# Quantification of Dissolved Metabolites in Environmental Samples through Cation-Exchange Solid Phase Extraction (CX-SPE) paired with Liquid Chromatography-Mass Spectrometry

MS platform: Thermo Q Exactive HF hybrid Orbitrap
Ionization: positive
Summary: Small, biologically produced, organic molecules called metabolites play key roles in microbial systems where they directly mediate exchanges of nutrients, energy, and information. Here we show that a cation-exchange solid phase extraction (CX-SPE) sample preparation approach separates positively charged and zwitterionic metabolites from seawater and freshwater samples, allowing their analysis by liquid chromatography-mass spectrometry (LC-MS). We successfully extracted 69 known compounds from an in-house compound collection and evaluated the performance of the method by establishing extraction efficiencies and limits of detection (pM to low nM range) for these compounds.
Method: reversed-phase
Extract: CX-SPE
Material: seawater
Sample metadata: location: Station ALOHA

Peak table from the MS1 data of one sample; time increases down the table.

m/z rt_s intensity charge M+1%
223.988 37 4.5e5 - -
112.018 37 3.5e5 - -
210.058 37 2.6e5 - -
116.071 37 2.4e5 - -
212.074 38 5.8e5 - -
128.951 38 2.1e5 - -
169.977 38 1.8e5 - -
391.284 38 1.8e5 - -
294.939 38 5.9e5 - -
478.844 38 5.4e5 - -
350.822 38 4.9e5 - -
141.955 38 3.1e5 - -
413.266 38 2.6e5 - -
232.917 38 2.5e5 - -
238.976 38 5.0e5 - -
408.781 38 3.4e5 - -
406.784 38 3.3e5 - -
139.988 38 2.9e5 - -
290.876 38 2.3e5 - -
244.871 38 2.3e5 - -
342.790 38 2.1e5 - -
302.829 38 1.3e5 - -
398.752 39 4.0e5 - -
456.711 39 3.9e5 - -
224.886 39 3.7e5 - -
396.755 39 3.2e5 - -
514.669 39 2.8e5 - -
458.708 39 2.8e5 - -
454.714 39 2.5e5 - -
400.749 39 2.1e5 - -
252.066 39 1.6e5 - -
512.672 39 1.2e5 - -
336.852 39 1.1e5 - -
180.009 39 1.1e5 - -
398.761 39 5.5e5 - -
456.720 39 5.2e5 - -
560.637 39 4.8e5 - -
454.723 39 4.1e5 - -
396.764 39 3.8e5 - -
514.679 39 3.7e5 - -
458.717 39 3.6e5 - -
516.676 39 3.4e5 - -
260.862 39 3.3e5 - -
400.759 39 3.2e5 - -
186.912 39 3.1e5 - -
572.639 39 3.1e5 - -
674.557 39 3.0e5 - -
318.821 39 3.0e5 - -
180.904 39 2.6e5 - -
574.636 39 2.5e5 - -
156.954 39 2.5e5 - -
676.554 39 2.5e5 - -
672.560 39 2.3e5 - -
732.516 39 2.3e5 - -
512.682 39 2.2e5 - -
342.800 39 2.2e5 - -
792.472 39 2.1e5 - -
562.634 39 2.1e5 - -
516.666 39 2.1e5 - -
436.735 39 1.9e5 - -
438.685 39 1.8e5 - -
690.552 39 1.7e5 - -
456.700 39 1.7e5 - -
426.677 39 1.6e5 - -
574.624 39 1.6e5 - -
794.468 39 1.6e5 - -
612.605 39 1.5e5 - -
518.673 39 1.5e5 - -
148.926 39 1.5e5 - -
257.872 39 1.5e5 - -
678.551 39 1.4e5 - -
572.627 39 1.4e5 - -
622.633 39 1.3e5 - -
682.500 39 1.3e5 - -
199.913 39 1.3e5 - -
736.510 39 1.3e5 - -
268.864 39 1.3e5 - -
420.796 39 1.2e5 - -
788.478 39 1.2e5 - -
362.838 39 1.2e5 - -
274.868 39 1.1e5 - -
460.714 39 1.0e5 - -
448.668 39 5.9e5 - -
378.729 39 5.9e5 - -
779.484 39 5.9e5 - -
664.528 39 5.8e5 - -
770.535 39 5.3e5 - -
666.525 39 5.1e5 - -
774.529 39 5.1e5 - -
186.965 39 5.0e5 - -
767.577 39 4.4e5 - -
506.627 39 4.4e5 - -
328.756 39 4.2e5 - -
778.449 39 4.2e5 - -
786.437 39 4.2e5 - -
616.599 39 4.1e5 - -
781.481 39 4.1e5 - -
274.792 39 3.9e5 - -
765.579 39 3.9e5 - -
773.493 39 3.9e5 - -
564.585 39 3.8e5 - -
668.522 39 3.6e5 - -
776.526 39 3.2e5 - -
840.401 39 3.2e5 - -
769.574 39 3.2e5 - -
450.665 39 3.2e5 - -
508.624 39 3.0e5 - -
602.576 39 3.0e5 - -
622.544 39 2.9e5 - -
842.398 39 2.9e5 - -
444.674 39 2.8e5 - -
612.561 39 2.7e5 - -
554.603 39 2.7e5 - -
566.582 39 2.6e5 - -
376.780 39 2.6e5 - -
838.404 39 2.6e5 - -
562.588 39 2.6e5 - -
533.714 39 2.6e5 - -
768.537 39 2.4e5 - -
320.770 39 2.4e5 - -
496.643 39 2.4e5 - -
308.762 39 2.3e5 - -
624.541 39 2.3e5 - -
272.871 39 2.0e5 - -
168.954 39 1.9e5 - -
222.503 39 1.9e5 - -
214.913 39 1.9e5 - -
250.804 39 1.8e5 - -
473.758 39 1.8e5 - -
798.417 39 1.8e5 - -
724.484 39 1.7e5 - -
670.520 39 1.6e5 - -
620.547 39 1.5e5 - -
502.632 39 1.5e5 - -
484.635 39 1.4e5 - -
368.718 39 1.4e5 - -
112.896 39 1.2e5 - -
626.538 39 1.0e5 - -
98.919 40 5.5e5 - -
270.798 40 5.4e5 - -
386.761 40 4.8e5 - -
386.715 40 4.4e5 - -
417.797 40 4.4e5 - -
357.841 40 4.4e5 - -
142.901 40 4.3e5 - -
496.687 40 4.1e5 - -
332.750 40 4.1e5 - -
264.890 40 3.9e5 - -
504.629 40 3.8e5 - -
415.800 40 3.7e5 - -
618.596 40 3.4e5 - -
212.839 40 3.3e5 - -
322.848 40 2.8e5 - -
419.794 40 2.6e5 - -
844.395 40 2.6e5 - -
214.836 40 2.5e5 - -
156.077 40 2.3e5 - -
106.050 40 2.2e5 - -
243.921 40 2.1e5 - -
366.721 40 1.8e5 - -
202.856 40 1.8e5 - -
535.711 40 1.8e5 1 55
722.487 40 1.8e5 - -
790.474 40 1.7e5 - -
788.434 40 1.7e5 - -
306.765 40 1.6e5 - -
593.670 40 1.6e5 - -
800.414 40 1.6e5 - -
504.675 40 1.5e5 - -
244.923 40 1.4e5 - -
310.759 40 1.3e5 - -
531.717 40 1.2e5 - -
568.669 40 5.6e5 - -
359.838 40 5.2e5 - -
444.720 40 5.0e5 - -
301.879 40 4.8e5 1 33
502.678 40 4.3e5 - -
626.627 40 3.9e5 - -
662.531 40 3.7e5 - -
475.755 40 3.7e5 - -
614.602 40 3.3e5 - -
624.630 40 3.1e5 - -
684.586 40 2.7e5 - -
328.802 40 2.6e5 - -
398.741 40 2.4e5 - -
554.646 40 2.4e5 - -
340.782 40 2.4e5 - -
477.752 40 2.3e5 - -
280.827 40 2.1e5 - -
380.807 40 1.9e5 - -
185.961 40 1.9e5 - -
338.785 40 1.8e5 - -
199.939 40 1.8e5 - -
752.573 40 1.8e5 - -
682.589 40 1.7e5 - -
396.744 40 1.5e5 - -
620.593 40 1.5e5 - -
224.992 40 1.4e5 - -
516.656 40 1.2e5 - -
462.780 40 5.9e5 - -
566.672 40 5.8e5 - -
336.834 40 5.8e5 - -
576.701 40 5.8e5 - -
520.739 40 5.8e5 - -
435.104 40 5.7e5 - -
506.716 40 5.5e5 - -
150.014 40 5.5e5 - -
516.745 40 5.4e5 - -
578.698 40 5.3e5 - -
222.868 40 4.3e5 - -
309.911 40 4.0e5 - -
636.656 40 3.6e5 - -
512.707 40 3.3e5 - -
584.732 40 3.3e5 - -
454.748 40 3.0e5 - -
564.675 40 3.0e5 - -
628.624 40 2.9e5 - -
224.865 40 2.9e5 - -
570.666 40 2.9e5 - -
152.029 40 2.9e5 - -
644.688 40 2.8e5 - -
574.704 40 2.8e5 - -
150.932 40 2.8e5 - -
408.770 40 2.7e5 - -
694.615 40 2.5e5 - -
350.811 40 2.4e5 - -
692.618 40 2.4e5 - -
418.799 40 2.3e5 - -
282.824 40 2.3e5 - -
406.772 40 2.2e5 - -
278.101 40 2.1e5 - -
466.728 40 2.1e5 - -
367.870 40 2.0e5 - -
580.695 40 1.7e5 - -
750.576 40 1.7e5 - -
534.716 40 1.6e5 - -
522.736 40 1.5e5 - -
696.612 40 1.5e5 - -
810.533 40 1.5e5 - -
178.009 40 1.3e5 - -
586.729 41 5.5e5 - -
174.011 41 5.4e5 - -
530.768 41 4.3e5 - -
596.758 41 4.2e5 - -
588.726 41 3.7e5 - -
472.809 41 3.6e5 - -
251.952 41 3.1e5 - -
358.843 41 2.6e5 - -
250.051 41 2.6e5 - -
346.863 41 2.4e5 - -
414.850 41 2.4e5 - -
278.893 41 2.4e5 - -
124.897 41 2.4e5 - -
126.895 41 2.3e5 - -
278.875 41 2.3e5 - -
360.840 41 2.2e5 - -
164.029 41 2.0e5 - -
177.025 41 1.9e5 - -
437.102 41 1.7e5 - -
286.907 41 5.8e5 - -
351.827 41 5.5e5 - -
349.830 41 5.5e5 - -
548.828 41 5.1e5 - -
128.069 41 4.7e5 - -
234.894 41 3.7e5 - -
259.928 41 3.6e5 - -
120.003 41 3.6e5 - -
368.872 41 3.4e5 - -
319.940 41 3.3e5 - -
201.038 41 3.0e5 - -
304.059 41 2.9e5 - -
503.092 41 1.5e5 - -
223.960 41 1.5e5 - -
191.040 41 1.4e5 - -
169.058 41 1.3e5 - -
303.897 41 5.8e5 - -
225.881 41 4.7e5 - -
366.820 41 3.8e5 - -
220.934 41 3.0e5 - -
288.922 41 2.8e5 - -
513.121 41 2.4e5 - -
179.056 41 2.4e5 - -
192.024 41 2.2e5 - -
214.006 41 1.7e5 - -
424.779 41 1.7e5 - -
178.059 41 1.5e5 - -
213.110 41 1.4e5 - -
193.974 41 1.2e5 - -
326.901 41 1.1e5 - -
141.064 41 1.1e5 - -
378.846 41 5.1e5 - -
167.923 41 3.9e5 - -
368.817 41 3.8e5 - -
157.170 41 3.6e5 - -
286.947 41 3.1e5 - -
232.120 41 1.3e5 - -
148.993 42 3.6e5 - -
453.795 42 3.1e5 - -
266.877 42 3.0e5 - -
536.776 42 2.8e5 - -
451.798 42 2.8e5 - -
538.773 42 2.3e5 - -
163.993 42 2.1e5 - -
207.926 42 2.1e5 - -
218.960 42 1.8e5 - -
312.856 42 1.5e5 - -
379.150 42 1.3e5 - -
208.918 42 5.9e5 - -
419.853 42 5.6e5 - -
436.832 42 5.4e5 - -
351.855 42 4.8e5 - -
521.810 42 4.7e5 - -
388.915 42 4.7e5 - -
111.056 42 4.3e5 - -
606.788 42 4.3e5 - -
303.938 42 4.3e5 - -
191.054 42 4.2e5 - -
268.943 42 3.7e5 - -
182.970 42 3.5e5 - -
353.920 42 3.5e5 - -
504.831 42 3.4e5 - -
213.036 42 2.7e5 - -
419.863 42 2.6e5 - -
334.885 42 2.6e5 - -
298.984 42 2.5e5 - -
520.082 42 2.4e5 - -
605.060 42 2.4e5 - -
249.908 42 2.3e5 - -
294.155 42 2.2e5 - -
589.809 42 2.2e5 - -
258.989 42 1.8e5 - -
376.886 42 1.6e5 - -
291.909 42 1.5e5 - -
608.784 42 1.4e5 - -
109.971 42 1.1e5 - -
188.035 42 1.0e5 - -
147.076 42 5.9e5 - -
129.066 42 5.1e5 - -
632.079 42 4.4e5 - -
445.947 42 4.4e5 - -
91.051 42 4.4e5 - -
203.103 42 4.1e5 - -
151.062 42 4.0e5 - -
159.076 42 3.7e5 - -
312.903 42 3.5e5 - -
120.066 42 3.3e5 - -
164.092 42 3.0e5 - -
461.120 42 2.9e5 - -
356.883 42 2.9e5 - -
227.926 42 2.2e5 - -
397.909 42 2.1e5 - -
252.144 42 2.1e5 - -
312.932 42 1.9e5 - -
271.905 42 1.7e5 - -
103.051 42 1.4e5 - -
155.043 42 1.2e5 - -
136.047 42 1.2e5 - -
210.964 42 1.1e5 - -
101.071 42 1.1e5 - -
191.103 42 9.0e4 - -
440.877 43 5.8e5 - -
289.971 43 4.0e5 - -
133.061 43 3.0e5 - -
130.047 43 3.0e5 - -
166.053 43 3.0e5 - -
165.955 43 2.5e5 - -
413.858 43 2.3e5 - -
236.149 43 2.2e5 - -
525.855 43 2.2e5 - -
374.948 43 2.0e5 - -
95.019 43 1.8e5 - -
263.124 43 1.5e5 - -
240.950 43 1.5e5 - -
224.113 43 1.4e5 - -
328.881 43 3.8e5 - -
142.976 43 3.6e5 - -
259.148 43 3.3e5 - -
371.187 43 3.1e5 - -
361.953 43 2.7e5 - -
375.038 43 2.6e5 - -
136.097 43 2.2e5 - -
199.975 43 1.9e5 - -
165.058 43 1.6e5 - -
194.102 43 1.6e5 - -
371.874 43 1.5e5 - -
95.024 43 1.4e5 - -
625.078 43 1.2e5 - -
217.082 43 1.2e5 - -
286.896 43 1.1e5 - -
99.056 43 5.1e5 - -
121.102 43 3.9e5 - -
433.877 43 3.7e5 - -
540.101 43 3.5e5 - -
225.029 43 3.2e5 - -
187.940 43 3.1e5 - -
257.036 43 2.8e5 - -
199.960 43 2.8e5 - -
161.092 43 2.6e5 - -
206.102 43 2.3e5 - -
305.894 43 2.3e5 - -
